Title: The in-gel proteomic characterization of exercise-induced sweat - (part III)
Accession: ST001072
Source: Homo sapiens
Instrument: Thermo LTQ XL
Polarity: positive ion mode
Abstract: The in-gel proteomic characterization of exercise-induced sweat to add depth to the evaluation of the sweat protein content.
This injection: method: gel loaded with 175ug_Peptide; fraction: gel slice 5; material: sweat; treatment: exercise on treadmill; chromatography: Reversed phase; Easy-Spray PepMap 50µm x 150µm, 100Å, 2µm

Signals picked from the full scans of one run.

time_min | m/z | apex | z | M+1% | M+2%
60.85 | 1236.637 | 3.9e3 | - | - | -
60.85 | 584.803 | 3.9e3 | - | - | -
60.85 | 379.265 | 3.2e3 | - | - | -
60.85 | 369.142 | 2.9e3 | - | - | -
60.85 | 1451.789 | 2.3e3 | 1 | 91 | -
60.85 | 490.744 | 1.9e3 | - | - | -
60.85 | 893.462 | 1.7e3 | - | - | -
61.02 | 1391.231 | 1.0e4 | - | - | -
61.02 | 770.381 | 5.9e3 | 1 | 31 | -
61.02 | 944.496 | 5.6e3 | 3 | 150 | -
61.02 | 1398.979 | 5.1e3 | - | - | -
61.02 | 457.273 | 4.8e3 | - | - | -
61.02 | 869.450 | 4.8e3 | - | - | -
61.02 | 366.140 | 3.6e3 | - | - | -
61.02 | 641.345 | 3.4e3 | - | - | -
61.02 | 980.483 | 3.0e3 | - | - | -
61.02 | 999.497 | 2.9e3 | - | - | -
61.02 | 499.749 | 2.8e3 | - | - | -
61.02 | 657.236 | 2.4e3 | - | - | -
61.02 | 376.299 | 2.2e3 | - | - | -
61.02 | 970.499 | 1.9e3 | - | - | -
61.18 | 1116.385 | 1.2e4 | - | - | -
61.18 | 1113.185 | 8.7e3 | - | - | -
61.18 | 360.325 | 8.2e3 | - | - | -
61.18 | 1112.785 | 7.8e3 | - | - | -
61.18 | 1394.479 | 7.5e3 | 2 | 170 | -
61.18 | 897.445 | 7.0e3 | 1 | 51 | -
61.18 | 1112.582 | 5.6e3 | - | - | -
61.18 | 758.417 | 5.2e3 | - | - | -
61.18 | 365.286 | 5.1e3 | - | - | -
61.18 | 409.272 | 3.5e3 | - | - | -
61.18 | 1201.692 | 3.3e3 | - | - | -
61.18 | 597.348 | 3.1e3 | - | - | -
61.18 | 1135.589 | 1.9e3 | - | - | -
61.18 | 788.455 | 1.6e3 | - | - | -
61.35 | 1394.729 | 1.1e4 | 2 | 140 | -
61.35 | 413.267 | 6.5e3 | - | - | -
61.35 | 1399.229 | 5.5e3 | - | - | -
61.35 | 1399.479 | 3.7e3 | - | - | -
61.35 | 1123.577 | 2.5e3 | - | - | -
61.35 | 1400.721 | 2.2e3 | - | - | -
61.51 | 779.370 | 1.3e4 | - | - | -
61.51 | 1116.584 | 9.8e3 | - | - | -
61.51 | 437.215 | 4.4e3 | - | - | -
61.51 | 1119.982 | 4.3e3 | - | - | -
61.51 | 1115.582 | 3.6e3 | - | - | -
61.68 | 1119.783 | 9.6e3 | - | - | -
61.68 | 1398.724 | 7.7e3 | - | - | -
61.68 | 551.258 | 6.4e3 | - | - | -
61.68 | 664.342 | 4.4e3 | 1 | 39 | -
61.68 | 932.482 | 3.1e3 | - | - | -
61.68 | 409.220 | 2.3e3 | - | - | -
61.71 | 1115.781 | 7.2e3 | 1 | 70 | -
61.71 | 1046.570 | 3.8e3 | - | - | -
61.71 | 1147.099 | 3.1e3 | - | - | -
61.71 | 1121.569 | 2.6e3 | - | - | -
61.71 | 467.205 | 2.3e3 | - | - | -
61.75 | 357.148 | 5.3e3 | - | - | -
61.75 | 780.373 | 4.7e3 | - | - | -
61.75 | 1202.696 | 2.8e3 | - | - | -
61.78 | 361.026 | 2.0e3 | - | - | -
61.80 | 1119.381 | 1.2e4 | - | - | -
61.82 | 991.522 | 6.6e3 | - | - | -
61.82 | 1045.566 | 2.8e3 | - | - | -
61.86 | 1119.582 | 5.2e3 | - | - | -
61.91 | 1119.181 | 4.2e3 | - | - | -
62.08 | 414.270 | 1.9e3 | - | - | -
62.16 | 367.993 | 1.9e3 | - | - | -
62.16 | 394.302 | 1.6e3 | - | - | -
62.18 | 374.854 | 2.4e3 | - | - | -
62.18 | 434.858 | 1.6e3 | - | - | -
62.21 | 540.714 | 1.1e3 | - | - | -
62.28 | 428.841 | 1.9e3 | - | - | -
62.28 | 372.859 | 1.3e3 | - | - | -
62.33 | 376.900 | 6.6e3 | - | - | -
62.33 | 401.985 | 1.0e3 | - | - | -
62.44 | 371.944 | 2.5e3 | - | - | -
62.44 | 489.056 | 1.4e3 | - | - | -
62.51 | 368.845 | 1.3e3 | - | - | -
62.53 | 370.760 | 1.0e3 | - | - | -
62.57 | 487.771 | 1.1e3 | - | - | -
62.60 | 372.836 | 9.1e2 | - | - | -
62.60 | 403.813 | 8.9e2 | - | - | -
62.68 | 366.849 | 1.1e3 | - | - | -
62.68 | 356.787 | 7.1e2 | - | - | -
62.71 | 420.993 | 1.8e3 | - | - | -
62.75 | 430.088 | 1.4e3 | - | - | -
62.75 | 682.889 | 1.1e3 | - | - | -
62.79 | 384.787 | 1.7e3 | - | - | -
62.79 | 350.811 | 8.5e2 | - | - | -
62.85 | 419.755 | 1.5e3 | - | - | -
62.90 | 374.855 | 8.6e2 | - | - | -
62.92 | 401.789 | 1.3e3 | - | - | -
62.98 | 428.766 | 7.2e2 | - | - | -
63.07 | 1521.813 | 1.1e3 | - | - | -
63.07 | 682.887 | 8.9e2 | - | - | -
63.10 | 489.056 | 1.2e3 | - | - | -
63.19 | 366.849 | 9.7e2 | - | - | -
63.23 | 419.756 | 1.1e3 | - | - | -
63.23 | 417.034 | 1.0e3 | - | - | -
